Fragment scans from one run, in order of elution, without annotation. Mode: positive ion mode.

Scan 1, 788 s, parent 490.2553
{128.9527;156  135.0019;215  150.1259;215  172.1268;156  172.9895;189  270.3122;158  361.0948;154  488.1175;269  488.4224;271  490.2505;999}

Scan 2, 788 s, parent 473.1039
{116.0524;305  135.0033;169  150.1310;157  172.1142;367  200.9522;165  270.9753;154  471.1050;640  471.2490;277  471.3249;287  473.1022;999}

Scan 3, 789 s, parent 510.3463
{150.1261;42  256.3043;60  282.2699;63  290.7044;46  352.1726;46  467.3356;45  468.9460;44  508.3767;42  508.5804;999  510.3447;277}

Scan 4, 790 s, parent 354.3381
{99.0675;98  135.0024;98  182.9821;112  185.0718;112  277.2999;83  313.2796;88  331.3073;142  335.3006;81  351.3738;80  354.3379;999}

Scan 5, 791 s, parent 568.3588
{150.1246;346  173.1151;301  212.1042;212  226.9523;227  362.9212;349  430.9182;265  431.9157;304  566.4667;242  566.5572;343  568.3546;999}

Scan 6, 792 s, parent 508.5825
{177.1658;44  441.9664;44  464.2305;56  465.3188;47  475.2596;45  505.4438;72  505.5288;49  506.4707;95  506.5071;48  508.5807;999}

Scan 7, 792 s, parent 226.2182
{111.1182;128  119.0832;111  152.1078;111  158.9727;118  171.9780;101  183.1196;103  200.9669;128  208.1711;153  211.1363;126  226.2159;999}

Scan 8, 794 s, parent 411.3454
{116.0471;110  175.0029;133  184.0707;110  226.2168;106  227.1666;104  255.1459;144  274.1837;106  369.1682;129  394.4098;116  411.3421;999}

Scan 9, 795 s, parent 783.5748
{146.9828;21  184.0734;59  189.0152;21  301.1421;53  393.2968;999  394.2990;322  395.3013;28  413.2655;485  414.2685;135  415.2726;46}

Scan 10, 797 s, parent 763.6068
{136.1125;85  150.1263;102  151.1300;114  184.0735;999  281.1659;81  360.3209;125  393.2978;461  394.3008;225  760.5851;223  761.5819;157}

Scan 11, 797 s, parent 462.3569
{166.0823;27  167.0885;19  184.0958;16  259.0966;17  393.2893;27  444.3125;17  459.3764;29  460.3134;28  460.3406;26  462.3556;999}

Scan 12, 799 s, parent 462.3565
{136.1212;61  150.1261;200  151.1277;53  218.9311;56  226.9540;70  325.1390;63  327.2669;59  382.9615;55  460.3860;87  462.3567;999}

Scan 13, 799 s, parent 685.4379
{105.0626;31  150.1287;74  184.0759;38  226.9480;36  317.2047;50  616.5711;31  617.5038;51  617.5504;41  619.5330;38  685.4363;999}

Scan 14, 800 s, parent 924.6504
{217.0985;92  261.1305;182  471.2456;201  472.2473;153  473.2503;93  475.1169;51  475.3853;999  476.3896;347  477.3929;53  479.3515;102}

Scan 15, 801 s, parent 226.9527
{95.0814;876  126.9672;845  128.1405;983  143.9583;999  161.9678;753  165.1263;845  185.2101;707  186.0453;737  225.1257;784  225.1466;692}

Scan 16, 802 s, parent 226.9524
{111.1181;692  117.9846;613  143.9605;704  158.9648;681  167.1861;567  184.2146;999  196.0990;704  199.1429;658  210.1268;726  224.2008;579}

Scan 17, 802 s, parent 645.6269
{150.1286;523  151.1324;268  200.9556;232  264.2743;202  334.3052;999  335.3091;306  392.1483;190  420.3636;202  643.5910;277  644.0118;223}

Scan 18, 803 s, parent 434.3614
{150.1310;161  162.0436;143  177.0466;148  178.0571;155  195.0612;138  309.9855;136  393.3174;134  396.3211;159  432.3640;164  434.3643;999}

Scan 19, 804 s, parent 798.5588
{120.9779;36  135.0029;39  136.1126;999  137.1140;181  151.1275;64  184.0719;268  484.2914;38  795.6195;37  796.5776;88  798.5631;42}

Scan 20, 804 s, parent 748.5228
{120.9647;173  184.0734;525  185.9879;292  308.2883;147  589.5503;165  605.5470;244  606.5618;195  709.5109;400  746.5743;154  748.5160;999}

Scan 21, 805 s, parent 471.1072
{116.0526;156  172.1152;297  172.1816;64  200.9495;166  270.9760;107  429.3185;78  468.4590;99  469.3879;147  469.4514;91  471.1037;999}

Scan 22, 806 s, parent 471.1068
{116.0525;280  116.0708;58  146.9827;62  172.1163;309  173.1257;107  427.3004;63  468.4529;169  469.3863;302  469.4942;92  471.1054;999}

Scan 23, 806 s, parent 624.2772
{109.1051;46  150.1293;59  311.2965;65  455.9854;51  477.9836;51  540.0074;59  558.0179;80  622.0292;999  622.1837;42  622.6185;71}

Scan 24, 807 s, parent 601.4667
{135.0002;192  150.1279;360  200.9587;165  270.9803;198  336.9334;146  598.5240;216  599.4558;190  599.4940;148  599.5031;124  601.4623;999}

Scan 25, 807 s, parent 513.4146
{150.1289;26  164.9141;26  185.8906;31  283.2638;41  323.2578;27  510.5053;31  510.5846;34  510.8502;26  511.5034;54  513.4131;999}

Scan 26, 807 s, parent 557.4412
{135.0090;52  135.1099;50  150.1259;194  216.9245;62  270.9771;57  282.2840;55  515.4174;57  554.5665;71  555.5701;64  557.4388;999}

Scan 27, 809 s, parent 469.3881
{116.0539;88  172.1154;98  200.9590;25  319.2201;22  428.2986;24  429.3185;26  466.4356;32  466.5319;26  467.4429;25  469.3874;999}

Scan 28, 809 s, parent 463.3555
{149.0262;124  149.1380;120  161.1382;110  270.9805;173  294.2275;114  296.2862;101  325.8860;112  447.4060;112  461.3385;689  463.3554;999}

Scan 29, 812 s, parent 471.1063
{116.0530;117  172.1167;295  200.9533;74  405.3380;64  428.2956;64  429.3136;75  468.4606;116  469.3824;384  469.4729;71  471.1051;999}

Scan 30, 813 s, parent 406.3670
{125.0014;58  152.0097;59  153.0173;62  172.1163;61  184.0721;124  186.0804;65  222.0101;63  264.2696;100  355.1783;65  406.3644;999}

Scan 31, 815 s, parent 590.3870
{136.1117;290  150.1273;306  173.0777;999  174.0837;216  375.2478;290  401.2625;216  587.5275;235  588.3099;145  588.5490;444  590.3862;622}

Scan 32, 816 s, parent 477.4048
{135.0053;96  270.9790;65  284.2879;44  431.3742;41  439.1407;52  439.2843;52  474.3968;51  475.3223;140  475.4050;46  477.4022;999}

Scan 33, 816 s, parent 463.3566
{128.1494;60  158.9617;126  296.2953;141  373.0980;68  420.2616;77  439.3552;65  460.3066;80  461.3448;199  461.3971;63  463.3537;999}

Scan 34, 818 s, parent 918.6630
{217.1080;202  259.1268;118  441.2975;330  442.3042;154  494.5599;142  495.5668;145  496.5684;127  850.6738;999  851.6770;722  852.6766;248}

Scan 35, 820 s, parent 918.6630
{441.2907;267  442.2991;106  494.5615;119  495.5642;137  499.2849;250  850.6712;999  851.6707;435  852.6772;199  915.7179;182  916.7040;98}

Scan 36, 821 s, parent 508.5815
{135.0065;67  243.9436;61  441.2966;562  442.2989;180  465.3612;61  469.3300;69  470.2401;79  506.3807;66  506.4676;115  508.5812;999}

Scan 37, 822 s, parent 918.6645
{417.2358;125  441.2955;179  494.5692;139  494.8953;146  495.5630;204  850.6725;999  851.6777;919  852.6902;226  853.6745;130  873.6671;130}

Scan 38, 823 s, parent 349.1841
{185.1262;63  276.1383;38  292.1352;46  296.2896;40  308.0652;46  337.1513;44  347.1678;128  347.2197;60  349.1843;999}

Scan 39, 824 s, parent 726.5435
{150.1292;367  224.9766;173  392.0701;159  589.5527;551  685.4385;546  686.4355;286  687.4411;198  724.5636;999  724.6738;188  726.5428;628}

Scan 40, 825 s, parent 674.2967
{120.0801;253  150.1276;851  259.1083;300  282.0924;484  314.0685;286  437.2310;243  473.1107;238  671.5498;241  672.6357;515  674.2902;999}

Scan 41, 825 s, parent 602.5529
{135.0024;225  136.1114;245  467.1558;161  599.4824;161  599.5237;174  599.6339;159  600.4597;232  600.4736;282  600.5504;558  602.5483;999}

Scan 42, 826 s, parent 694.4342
{150.1276;111  311.2999;94  396.1494;149  398.1579;77  424.1405;999  425.1424;425  426.1402;280  691.4813;89  692.5577;103  694.4340;678}

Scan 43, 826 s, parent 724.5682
{120.9679;170  150.1280;699  469.3259;175  621.0123;184  685.4367;256  721.5172;240  722.4550;193  722.5806;230  722.6580;305  724.5663;999}

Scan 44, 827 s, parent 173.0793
{114.0023;68  120.0799;55  135.1059;66  160.0989;97  173.0784;999}

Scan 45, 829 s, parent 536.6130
{161.1050;155  200.1691;159  242.8613;150  284.3250;224  373.2246;136  494.3859;258  497.3862;157  533.3092;212  534.4986;461  536.6111;999}

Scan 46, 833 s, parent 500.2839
{189.9763;32  226.9521;47  310.3103;163  311.3129;45  362.9212;41  457.3484;33  459.3196;35  461.3414;46  497.4903;30  500.2816;999}

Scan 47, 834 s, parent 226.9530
{110.1093;518  143.1593;583  158.9712;676  159.9654;509  168.1447;601  170.0806;574  184.1983;999  184.9852;648  211.1275;907  212.1292;472}

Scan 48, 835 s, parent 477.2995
{310.3110;999  311.3136;189  312.3173;26  477.2969;108}

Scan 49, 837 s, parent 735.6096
{150.1273;918  151.1291;297  173.0780;224  184.0743;194  464.9086;178  591.5549;187  732.5746;312  732.7623;183  733.5853;330  735.6039;999}

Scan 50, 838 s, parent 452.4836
{140.1420;136  181.9556;142  196.0798;138  225.1648;144  228.2291;209  284.2980;144  409.3511;129  412.3443;131  450.4076;256  452.4829;999}

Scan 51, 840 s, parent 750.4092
{150.1279;418  693.3588;87  695.3428;113  709.3792;999  710.3785;683  711.3789;594  712.3779;224  746.5109;73  746.8194;77  748.5364;83}

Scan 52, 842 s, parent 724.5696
{150.1261;999  151.1323;127  156.1350;263  283.1653;139  588.5354;266  589.5302;208  721.4822;244  722.5493;296  722.6500;264  724.5672;592}

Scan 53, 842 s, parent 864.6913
{135.0042;149  150.1266;999  173.0759;234  213.0173;154  217.1003;170  589.5610;151  711.8757;162  860.7562;194  861.6197;335  864.6818;959}

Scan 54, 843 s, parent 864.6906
{109.0947;118  125.0971;111  150.1277;357  151.1282;176  158.9602;111  173.0786;113  270.9802;142  861.5950;150  861.7029;124  864.6820;999}

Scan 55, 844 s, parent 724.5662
{150.1275;999  553.4453;189  588.5275;245  685.4304;220  686.4376;161  721.4688;303  721.9966;157  722.5427;272  722.6571;336  724.5618;573}

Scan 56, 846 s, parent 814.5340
{150.1292;999  173.0770;201  184.0716;685  469.9211;146  492.5433;419  675.6167;204  775.5628;228  810.6260;192  811.6547;228  814.5289;381}

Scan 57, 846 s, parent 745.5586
{150.1278;397  151.1311;86  674.6152;76  675.6028;159  693.3550;95  709.3807;999  743.4870;146  743.6519;94  744.0029;103  745.5508;494}

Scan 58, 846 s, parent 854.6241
{135.0043;63  135.1041;92  136.1136;66  150.1277;999  151.1319;139  217.1032;82  226.9530;87  688.6236;53  851.6754;47  851.7131;59}

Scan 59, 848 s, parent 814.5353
{150.1279;999  151.1310;197  184.0755;476  492.5567;235  674.6253;168  676.6100;151  775.5637;191  811.6570;170  811.7018;222  814.5288;523}

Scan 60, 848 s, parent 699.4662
{136.1108;320  150.1281;999  151.1314;180  217.1041;612  628.4694;151  657.5091;180  697.5269;184  697.5914;205  697.6504;244  699.4740;495}

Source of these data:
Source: Streptococcus mutans
Mass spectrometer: maXis
Run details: material: biofilm extract
Study: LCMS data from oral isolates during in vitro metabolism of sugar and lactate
